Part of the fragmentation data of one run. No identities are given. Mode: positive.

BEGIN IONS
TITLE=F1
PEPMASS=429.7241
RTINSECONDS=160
199.1812 24
203.1030 100
204.1035 10
221.1045 7
227.1773 7
247.1338 7
343.1644 9
350.1493 12
358.2080 6
368.6876 7
379.2100 8
380.1956 8
407.2324 8
429.7256 7
END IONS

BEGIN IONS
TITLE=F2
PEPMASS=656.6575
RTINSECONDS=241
185.1641 13
213.1596 38
216.0970 36
317.2187 27
329.1811 46
330.1840 11
410.2401 43
411.2401 15
428.2486 100
429.2522 23
442.2663 12
513.3386 42
541.3320 74
542.3354 18
END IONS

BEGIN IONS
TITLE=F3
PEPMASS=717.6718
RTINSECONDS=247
226.1187 37
263.1024 7
263.1390 5
280.1290 5
340.1602 25
341.1425 6
390.1730 7
408.1862 10
418.1734 6
460.2167 5
488.2101 14
505.2392 100
506.2418 42
507.2450 6
END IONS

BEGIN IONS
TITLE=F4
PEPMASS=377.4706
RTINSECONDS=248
173.1263 6
181.1332 6
187.1101 8
209.1538 6
213.1238 100
214.1260 17
226.1563 10
242.1854 19
254.1508 15
300.1926 5
320.3241 5
341.2156 16
345.8621 10
367.2384 7
END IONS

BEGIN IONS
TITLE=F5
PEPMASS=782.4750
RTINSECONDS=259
226.1193 13
227.1749 12
261.1181 7
326.2435 30
327.2469 7
341.1418 8
358.1716 100
359.1741 16
405.7599 15
406.2587 9
441.2385 7
457.2378 11
670.4103 14
782.4765 20
END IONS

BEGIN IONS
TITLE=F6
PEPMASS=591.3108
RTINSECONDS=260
155.0820 2
185.1284 8
217.1324 4
242.1131 9
245.1273 4
260.1242 100
261.1273 17
287.1749 3
302.1500 2
332.1977 5
389.1826 3
407.1913 25
408.1951 6
591.3098 3
END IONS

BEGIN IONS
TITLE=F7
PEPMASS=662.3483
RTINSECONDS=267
157.1328 7
234.1077 8
242.1140 17
313.1506 7
331.1607 100
332.1640 19
374.8705 7
377.2040 7
450.7278 6
478.2269 32
479.2303 7
487.2816 7
544.7563 6
662.3479 9
END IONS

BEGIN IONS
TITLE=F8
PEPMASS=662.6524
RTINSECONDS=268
177.0873 7
234.1090 5
242.1131 14
302.1504 7
313.1484 11
331.1604 100
332.1646 14
332.1964 5
374.8693 13
470.2727 7
475.2378 6
478.2281 33
479.2309 11
494.5999 7
END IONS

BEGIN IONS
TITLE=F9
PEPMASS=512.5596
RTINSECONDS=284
171.1145 4
185.1288 6
199.1806 33
200.1833 6
215.1393 12
227.1750 92
228.1786 10
284.1951 5
286.1737 4
298.2122 100
299.2147 24
369.2855 20
370.2910 4
397.2774 6
END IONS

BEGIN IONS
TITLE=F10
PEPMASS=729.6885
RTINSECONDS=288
197.1265 37
256.1274 38
326.2416 49
327.2012 46
329.1805 48
355.1968 98
426.2350 93
426.2693 100
427.2369 36
454.2645 90
480.2701 36
525.3011 80
526.3064 40
630.3234 77
END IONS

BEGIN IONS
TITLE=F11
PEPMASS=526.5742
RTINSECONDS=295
191.1183 26
199.1073 25
201.0875 21
227.1026 77
242.1866 20
277.1187 20
347.1915 39
372.6989 32
374.1698 87
375.1732 18
417.2224 100
417.7247 59
487.2537 30
500.2604 15
END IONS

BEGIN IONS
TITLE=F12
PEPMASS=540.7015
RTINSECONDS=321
185.1647 29
199.1803 15
213.1598 100
214.1623 13
215.1373 10
227.1751 64
228.1799 8
229.1543 21
312.2274 82
313.2305 20
326.2437 41
327.2473 15
397.3158 12
425.3109 10
END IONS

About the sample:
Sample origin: Sorangium cellulosum
Acquired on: maXis 4G
Extract: culture extract
Strain: So ce38
Method: SPL-MS2
Medium: H medium
Study: Sorangium cellulosum So ce38 and So ceGT47, various media, auto-MS2 and SPL-MS2
